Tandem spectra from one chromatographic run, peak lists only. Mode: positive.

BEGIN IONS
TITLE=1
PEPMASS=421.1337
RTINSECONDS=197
419.407 30
357.982 35
355.219 31
305.048 84
290.160 33
289.097 83
287.137 34
287.043 46
278.034 36
259.076 38
255.043 36
253.133 32
249.103 34
244.997 48
242.038 51
241.037 50
238.939 30
237.069 40
224.092 44
211.068 100
209.071 49
201.071 35
193.051 61
191.060 36
171.130 34
157.085 41
154.072 39
108.999 33
END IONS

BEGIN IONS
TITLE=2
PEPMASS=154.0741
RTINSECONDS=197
154.075 100
152.038 14
151.062 12
145.070 9
143.035 9
141.033 11
138.023 10
136.103 30
135.104 6
134.058 7
131.967 6
129.017 11
125.019 7
122.963 8
120.020 11
119.098 8
116.050 11
115.017 9
115.013 5
115.005 7
114.043 20
112.025 14
106.993 9
105.038 16
93.069 8
92.996 7
87.025 6
79.023 6
END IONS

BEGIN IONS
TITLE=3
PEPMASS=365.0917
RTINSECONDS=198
325.077 29
309.042 22
300.043 23
294.009 34
254.114 23
247.027 30
247.005 22
238.071 30
231.146 20
228.987 17
222.070 19
220.063 51
219.056 100
217.009 21
210.066 39
209.073 29
189.044 22
185.099 21
178.041 19
175.135 21
173.089 30
173.047 32
171.034 29
169.022 24
168.034 26
157.079 46
154.070 35
115.003 19
END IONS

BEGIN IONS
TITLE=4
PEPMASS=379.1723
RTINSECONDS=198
362.961 26
362.211 20
248.175 11
245.181 6
245.078 30
237.059 35
229.026 11
222.983 47
221.037 30
207.026 41
204.076 23
191.053 32
185.833 5
181.080 35
179.069 33
177.066 21
166.201 21
163.079 28
158.088 22
157.105 38
157.083 100
156.878 13
156.115 9
154.903 6
154.073 46
153.043 39
113.060 30
END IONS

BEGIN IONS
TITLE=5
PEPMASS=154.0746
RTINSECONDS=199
154.074 100
147.030 8
145.068 12
143.971 7
136.105 23
135.947 8
135.097 12
134.056 14
133.085 3
133.017 21
125.059 10
118.093 22
115.007 8
114.043 25
113.988 7
113.961 9
112.984 8
109.109 12
105.034 34
102.008 3
96.031 11
95.084 10
81.068 8
79.000 12
END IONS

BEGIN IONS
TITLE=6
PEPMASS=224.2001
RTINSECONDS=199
224.200 96
221.007 13
207.209 7
205.085 9
184.967 7
183.892 8
182.982 10
178.061 19
177.053 63
168.034 11
157.083 11
156.073 17
150.028 30
149.022 100
147.026 11
141.957 12
137.137 16
130.977 10
125.061 7
125.010 12
123.846 15
109.914 6
109.100 17
101.076 12
100.075 64
99.042 12
95.086 14
85.096 14
END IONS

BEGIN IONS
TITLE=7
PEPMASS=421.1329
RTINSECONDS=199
421.133 51
419.183 38
415.244 49
406.231 40
403.152 37
401.210 38
390.806 51
305.048 73
288.925 49
287.083 41
284.257 43
260.049 42
259.048 100
240.170 51
234.087 46
226.952 48
224.041 62
220.048 47
211.066 98
209.025 39
191.106 38
191.060 51
173.049 48
171.135 40
157.086 54
140.066 44
125.912 43
115.114 52
END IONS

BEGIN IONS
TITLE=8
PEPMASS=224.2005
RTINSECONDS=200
224.201 100
206.089 8
205.028 7
183.041 6
179.058 6
178.058 5
177.076 6
177.054 49
174.003 7
163.147 5
159.970 5
158.081 6
156.073 15
150.025 14
149.022 39
148.985 5
141.957 6
138.136 8
137.131 12
123.112 5
117.095 6
107.081 7
102.952 5
100.089 5
100.075 23
95.863 8
95.085 6
79.056 7
END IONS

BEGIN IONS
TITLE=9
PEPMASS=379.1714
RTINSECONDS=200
364.314 23
363.305 18
349.993 19
337.107 15
317.040 23
314.180 7
278.040 11
250.083 12
245.071 27
237.062 16
232.074 18
220.142 23
216.056 24
204.153 23
182.122 18
171.036 19
160.835 22
158.089 22
157.083 100
END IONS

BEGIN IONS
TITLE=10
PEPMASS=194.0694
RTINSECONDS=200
194.066 85
178.949 57
177.098 51
177.060 39
175.158 57
173.083 46
173.051 85
171.067 40
165.034 8
157.050 100
156.065 54
154.067 56
152.104 40
151.076 31
137.101 29
136.104 35
135.103 47
131.000 43
123.082 52
121.061 39
117.085 30
109.034 28
95.088 16
89.056 49
END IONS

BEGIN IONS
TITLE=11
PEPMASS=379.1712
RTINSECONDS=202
377.071 13
365.248 22
360.167 20
314.137 25
250.086 22
247.080 26
246.097 17
246.076 43
245.085 45
233.063 26
232.075 31
205.134 13
194.063 25
183.143 20
181.088 33
157.170 10
157.082 100
156.878 23
80.040 30
END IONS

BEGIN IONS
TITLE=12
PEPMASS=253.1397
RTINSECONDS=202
237.142 30
230.090 31
229.032 36
219.067 25
213.094 35
211.053 38
199.162 32
194.069 44
193.137 42
193.115 45
192.187 30
189.028 35
175.095 29
174.024 32
161.127 36
159.117 29
155.073 58
154.073 100
148.995 36
121.061 42
114.048 53
105.036 44
101.062 50
END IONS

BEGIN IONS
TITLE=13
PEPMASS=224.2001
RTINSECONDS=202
224.198 41
220.148 23
205.125 20
197.074 17
196.048 22
194.071 33
178.123 19
178.070 26
177.087 23
177.054 99
167.037 33
157.083 26
156.075 35
154.908 17
154.072 36
150.025 19
149.023 100
147.023 23
141.957 18
140.066 31
139.028 26
137.129 29
131.088 25
123.115 22
116.037 34
END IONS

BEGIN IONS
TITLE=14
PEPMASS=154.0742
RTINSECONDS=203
154.074 100
134.060 10
133.051 13
121.024 9
118.966 11
116.052 6
115.999 9
115.048 12
115.004 8
106.849 7
105.039 12
103.014 4
99.042 8
END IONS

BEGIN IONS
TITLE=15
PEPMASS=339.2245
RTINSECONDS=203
337.113 14
321.160 5
307.182 8
307.144 8
305.168 7
288.125 10
271.172 11
259.232 7
240.975 6
237.062 11
228.041 11
208.901 6
206.129 8
205.132 18
203.075 6
191.054 8
158.124 12
158.089 9
157.085 100
151.094 7
END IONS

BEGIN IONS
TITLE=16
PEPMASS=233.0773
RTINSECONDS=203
233.078 100
217.109 9
210.969 9
207.033 15
186.145 10
179.114 10
154.077 20
146.034 11
143.844 8
137.132 11
130.975 14
121.997 12
END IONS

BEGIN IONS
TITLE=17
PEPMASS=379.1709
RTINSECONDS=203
364.318 25
355.193 15
351.181 16
274.857 14
264.150 11
252.096 28
250.996 21
250.092 26
245.083 37
244.040 22
243.103 29
233.082 27
219.050 32
206.058 28
205.120 19
197.071 21
191.103 21
183.153 35
171.138 30
157.118 6
157.083 100
156.132 28
154.072 26
END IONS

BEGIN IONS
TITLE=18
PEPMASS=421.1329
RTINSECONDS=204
406.099 56
375.113 34
347.031 35
307.141 37
306.056 44
305.050 100
294.719 47
287.171 31
286.174 29
286.137 36
267.043 42
259.056 47
249.069 35
249.044 31
241.979 31
241.024 31
239.090 30
229.078 29
225.114 36
214.880 43
211.063 63
200.981 39
194.055 29
193.048 69
192.063 31
171.140 39
157.083 73
143.918 33
END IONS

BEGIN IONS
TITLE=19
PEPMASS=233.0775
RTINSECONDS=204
233.079 100
216.129 13
210.112 3
207.033 6
179.974 7
179.146 7
148.985 8
125.059 11
END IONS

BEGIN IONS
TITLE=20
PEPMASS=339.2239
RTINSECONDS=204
337.097 11
320.291 14
310.018 12
299.045 10
291.197 11
281.242 9
239.241 13
223.135 14
207.103 7
206.135 23
205.935 8
205.133 51
204.929 12
179.122 16
158.086 14
157.083 100
106.035 10
91.897 10
END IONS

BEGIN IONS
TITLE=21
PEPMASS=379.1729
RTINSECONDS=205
377.187 33
362.162 45
297.023 44
283.105 44
275.949 32
274.119 29
250.083 36
245.094 53
243.087 64
233.085 33
232.081 28
225.063 44
219.041 42
214.996 33
203.078 48
198.982 44
184.156 38
183.149 24
173.047 44
158.904 10
158.081 54
157.082 100
156.142 66
154.082 48
152.127 52
105.032 33
END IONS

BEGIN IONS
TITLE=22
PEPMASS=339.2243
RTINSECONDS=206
337.106 18
299.131 11
297.003 9
293.876 7
243.100 7
230.180 6
219.079 7
210.995 6
207.029 10
205.237 4
205.130 34
197.979 13
177.969 8
173.052 10
166.127 9
159.087 6
158.088 10
157.110 12
157.084 100
156.993 9
149.055 8
138.881 11
132.108 13
END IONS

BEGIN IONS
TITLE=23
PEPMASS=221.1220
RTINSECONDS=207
177.084 5
177.054 17
163.082 5
156.018 5
155.956 5
154.074 100
149.021 17
136.172 4
134.058 9
125.054 7
115.007 4
109.061 6
END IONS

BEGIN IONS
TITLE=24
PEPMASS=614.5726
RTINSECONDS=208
612.360 29
612.327 42
598.115 45
568.028 45
547.525 94
487.123 44
481.278 36
477.139 36
458.249 31
433.091 43
429.112 51
413.011 43
359.952 50
358.016 29
354.946 43
348.069 40
341.124 44
335.092 41
307.140 29
302.108 59
301.102 100
283.015 32
267.082 51
259.056 45
239.964 55
209.071 57
191.059 46
154.072 43
END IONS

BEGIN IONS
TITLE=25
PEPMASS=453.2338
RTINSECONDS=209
453.240 28
392.041 12
351.162 10
341.142 10
338.158 36
337.152 100
334.947 10
324.174 12
319.296 12
319.190 12
319.143 71
308.969 10
308.141 15
307.179 16
307.141 86
279.115 16
258.024 13
256.146 11
233.076 12
209.064 12
207.050 12
191.058 26
173.046 14
172.021 16
171.035 18
160.089 12
157.088 11
140.066 16
END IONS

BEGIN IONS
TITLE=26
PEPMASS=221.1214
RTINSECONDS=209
203.180 11
203.143 9
202.251 12
189.053 6
177.132 6
177.053 28
163.059 11
161.135 5
156.083 13
155.889 4
154.073 100
154.035 8
149.022 25
139.047 11
134.057 10
105.038 17
96.031 9
87.023 12
END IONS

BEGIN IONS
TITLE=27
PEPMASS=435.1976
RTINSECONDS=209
433.252 6
420.805 6
342.083 10
321.185 5
307.196 11
307.144 6
304.032 5
303.701 10
303.162 6
303.026 12
302.223 4
302.108 26
301.967 13
301.191 7
301.101 100
299.107 6
276.944 6
256.124 5
244.090 10
215.020 6
209.065 6
176.078 7
158.038 10
157.083 18
141.096 7
121.063 9
END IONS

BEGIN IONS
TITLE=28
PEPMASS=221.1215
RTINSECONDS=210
209.065 5
191.056 4
191.029 6
177.082 4
177.053 28
175.147 5
171.029 5
169.064 6
163.079 4
156.073 4
154.075 100
149.023 31
145.070 4
135.856 4
133.101 5
133.049 5
127.977 5
125.055 12
123.079 6
115.044 10
114.045 14
96.028 4
END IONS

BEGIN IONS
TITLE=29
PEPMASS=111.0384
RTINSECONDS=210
97.023 98
91.028 100
88.022 97
86.999 85
END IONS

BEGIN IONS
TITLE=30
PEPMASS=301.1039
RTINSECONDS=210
299.038 26
282.033 32
278.173 49
243.013 47
239.127 44
221.197 26
203.940 30
196.054 15
186.992 4
157.085 100
130.979 24
END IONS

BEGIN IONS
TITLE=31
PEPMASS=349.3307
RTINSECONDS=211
158.162 13
157.159 100
139.148 5
83.083 11
81.068 4
END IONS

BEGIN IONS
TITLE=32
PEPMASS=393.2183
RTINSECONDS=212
376.243 25
375.235 50
374.288 10
373.230 10
367.002 10
273.071 10
257.128 11
247.118 11
239.072 10
237.148 12
237.063 64
231.083 13
229.138 12
227.063 11
221.123 14
220.062 45
219.054 100
209.066 10
198.153 23
197.200 12
197.149 71
191.058 34
187.044 12
173.047 11
171.029 10
157.085 12
115.001 10
112.993 18
END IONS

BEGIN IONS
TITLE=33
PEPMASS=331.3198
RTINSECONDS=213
329.238 15
287.242 15
275.171 14
265.127 16
250.018 17
243.076 5
229.078 13
227.036 13
211.134 16
199.095 14
195.081 16
189.020 13
179.072 16
176.168 10
168.091 16
167.089 35
159.063 14
158.089 16
157.157 45
157.083 100
156.869 8
155.074 17
150.060 22
149.058 30
145.018 7
135.102 14
123.117 8
83.084 16
END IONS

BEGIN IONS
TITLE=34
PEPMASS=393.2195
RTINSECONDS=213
377.236 14
376.266 11
376.227 11
375.287 11
375.231 20
346.403 17
335.220 12
317.179 14
308.218 12
285.150 12
259.178 12
241.053 12
238.070 18
237.115 11
237.065 100
220.084 14
220.054 23
219.057 97
209.070 12
198.156 11
197.149 58
192.075 15
191.056 19
173.050 16
167.077 16
150.023 15
133.016 12
96.995 11
END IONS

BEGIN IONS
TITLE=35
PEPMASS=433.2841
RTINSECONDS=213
433.290 31
415.229 23
396.095 22
373.234 16
372.178 21
353.095 18
323.116 17
299.101 23
298.170 22
280.040 21
278.137 20
277.135 43
260.117 32
260.027 23
259.166 27
259.123 100
250.096 19
249.063 27
242.104 21
241.111 17
237.155 22
237.045 24
226.049 18
223.046 35
217.048 16
188.977 22
152.129 27
133.033 30
END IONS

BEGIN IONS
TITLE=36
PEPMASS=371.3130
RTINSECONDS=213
369.218 9
355.437 15
352.139 11
336.167 16
323.120 15
283.102 27
263.124 15
255.073 29
254.056 24
238.175 17
237.149 15
236.042 27
217.042 12
213.109 17
209.062 18
198.152 14
198.002 7
197.151 100
197.083 17
195.062 16
191.059 11
185.072 19
157.105 14
157.081 48
156.058 18
151.111 9
151.084 22
139.033 17
END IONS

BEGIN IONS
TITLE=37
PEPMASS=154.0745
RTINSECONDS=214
154.075 100
151.028 5
137.136 7
136.105 22
135.114 5
134.059 10
130.998 6
127.032 3
125.054 19
118.096 10
116.046 7
115.004 15
114.042 52
112.993 9
109.097 5
109.061 6
107.084 7
106.995 5
105.894 3
105.040 19
96.034 9
95.970 7
95.083 9
87.023 8
END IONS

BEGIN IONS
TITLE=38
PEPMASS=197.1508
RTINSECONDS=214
197.150 100
188.957 27
179.077 33
173.105 7
165.055 27
157.159 83
157.086 67
136.050 50
128.953 23
119.083 34
117.068 28
113.137 37
112.989 32
109.103 41
105.032 25
85.098 22
84.092 35
83.085 49
80.997 9
END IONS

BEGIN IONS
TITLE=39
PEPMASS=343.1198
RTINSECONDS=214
343.122 70
308.140 18
307.249 31
307.142 63
306.124 19
278.140 24
267.157 27
249.101 18
247.100 20
245.072 19
245.049 19
229.031 42
227.035 100
211.082 20
210.032 20
209.068 36
209.025 41
201.148 27
191.062 43
189.041 24
174.076 16
173.043 21
171.023 39
166.997 14
163.071 16
157.080 18
138.048 20
115.005 19
END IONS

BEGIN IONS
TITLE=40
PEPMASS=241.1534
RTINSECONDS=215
225.141 37
222.990 25
219.194 26
201.181 41
201.131 22
183.184 12
176.068 46
165.058 39
163.946 27
159.997 29
157.084 55
157.003 47
154.075 72
131.975 46
105.038 100
80.948 62
END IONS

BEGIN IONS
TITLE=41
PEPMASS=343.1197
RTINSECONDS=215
343.118 59
341.190 24
308.154 18
307.145 100
306.114 26
295.074 18
263.114 24
250.105 23
245.052 24
231.086 22
229.032 63
227.035 96
211.125 17
211.019 24
210.081 21
209.072 67
209.025 45
207.035 18
193.164 23
193.117 18
191.060 68
173.048 35
163.075 44
161.208 20
157.086 28
139.061 21
135.100 19
133.012 17
END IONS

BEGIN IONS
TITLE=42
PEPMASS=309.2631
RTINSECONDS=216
293.246 28
291.866 26
264.095 53
252.081 11
250.109 32
244.087 46
213.097 65
213.010 11
209.065 30
203.066 25
192.025 50
189.871 48
189.045 44
161.057 65
157.158 90
156.001 57
154.074 100
135.099 48
119.085 39
99.034 42
97.097 44
97.066 52
83.083 34
END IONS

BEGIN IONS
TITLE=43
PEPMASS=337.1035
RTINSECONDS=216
337.099 100
319.289 18
319.190 28
301.143 29
291.156 18
280.006 10
257.249 27
252.874 21
248.984 15
219.088 18
205.015 29
203.163 30
167.038 36
157.083 20
157.050 10
150.047 3
149.019 20
140.069 28
101.058 34
END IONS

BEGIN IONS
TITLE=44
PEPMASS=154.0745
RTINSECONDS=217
154.075 100
151.028 9
136.102 7
136.084 5
135.108 5
134.983 3
134.059 6
133.018 5
127.975 4
125.095 4
125.050 4
125.001 3
121.024 3
119.096 4
118.107 5
117.092 4
116.863 4
114.044 18
113.878 4
112.991 7
106.993 4
105.039 7
104.032 5
96.031 5
95.086 3
93.007 4
87.027 6
END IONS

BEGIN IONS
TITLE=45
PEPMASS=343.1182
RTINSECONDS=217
343.120 57
308.148 14
308.044 13
307.144 100
279.192 15
265.055 17
257.016 13
239.927 16
229.042 16
228.039 28
227.034 83
211.085 14
211.020 18
210.067 14
210.023 12
209.069 20
209.027 26
191.059 17
175.151 20
174.055 12
173.048 62
171.027 24
169.040 15
163.077 18
157.084 35
146.037 18
115.007 19
112.989 13
END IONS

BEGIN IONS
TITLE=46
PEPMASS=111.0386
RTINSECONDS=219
109.030 20
99.058 22
99.010 100
97.026 90
87.003 68
END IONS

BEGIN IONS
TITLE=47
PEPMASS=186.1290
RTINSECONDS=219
181.121 77
175.077 32
164.106 32
163.133 32
163.114 100
145.106 45
139.110 32
116.949 6
114.090 31
109.099 38
END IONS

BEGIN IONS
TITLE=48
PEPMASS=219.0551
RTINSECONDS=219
219.055 44
210.067 10
209.064 11
207.049 10
191.065 9
189.042 11
187.095 10
178.986 9
175.022 9
171.034 6
154.999 5
154.075 100
139.968 6
138.893 8
134.060 13
131.971 9
123.113 6
122.098 7
114.054 5
94.040 7
END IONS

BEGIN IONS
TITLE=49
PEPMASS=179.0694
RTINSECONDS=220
179.068 100
169.048 18
168.060 19
158.061 22
156.075 26
152.024 22
149.053 21
143.997 21
133.085 23
131.032 11
129.957 11
121.066 21
108.061 22
107.062 16
107.047 24
97.969 16
91.049 21
END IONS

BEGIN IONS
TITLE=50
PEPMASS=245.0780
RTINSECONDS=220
229.219 55
229.141 34
227.130 90
226.997 56
211.169 53
210.121 68
209.163 40
209.115 100
207.032 42
205.074 48
200.035 49
187.003 42
186.107 80
182.123 70
173.932 40
165.055 45
163.113 58
156.068 58
154.075 75
153.050 36
149.104 42
145.058 62
143.078 35
137.059 40
131.087 48
119.044 32
117.070 51
104.091 69
END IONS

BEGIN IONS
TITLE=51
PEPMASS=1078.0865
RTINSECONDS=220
1047.576 5
1036.800 10
946.829 6
944.096 8
898.177 6
894.184 10
863.924 7
848.873 7
848.798 5
825.023 11
809.931 6
777.005 5
763.142 5
747.342 5
727.309 8
724.759 9
676.982 5
625.936 5
612.898 8
602.977 6
498.908 7
482.889 8
458.543 9
348.926 7
304.127 8
158.086 6
157.084 100
122.908 11
END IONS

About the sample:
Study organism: Homo sapiens
MS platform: maXis
Study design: Personal beauty products brought in by volunteers were analysed by LC-MS/MS to catalogue ingredients that later appear on skin. The products were sampled before the study (T0) and when volunteers returned to their normal routine (weeks 7-9). Each run is one product from one volunteer.
Sample: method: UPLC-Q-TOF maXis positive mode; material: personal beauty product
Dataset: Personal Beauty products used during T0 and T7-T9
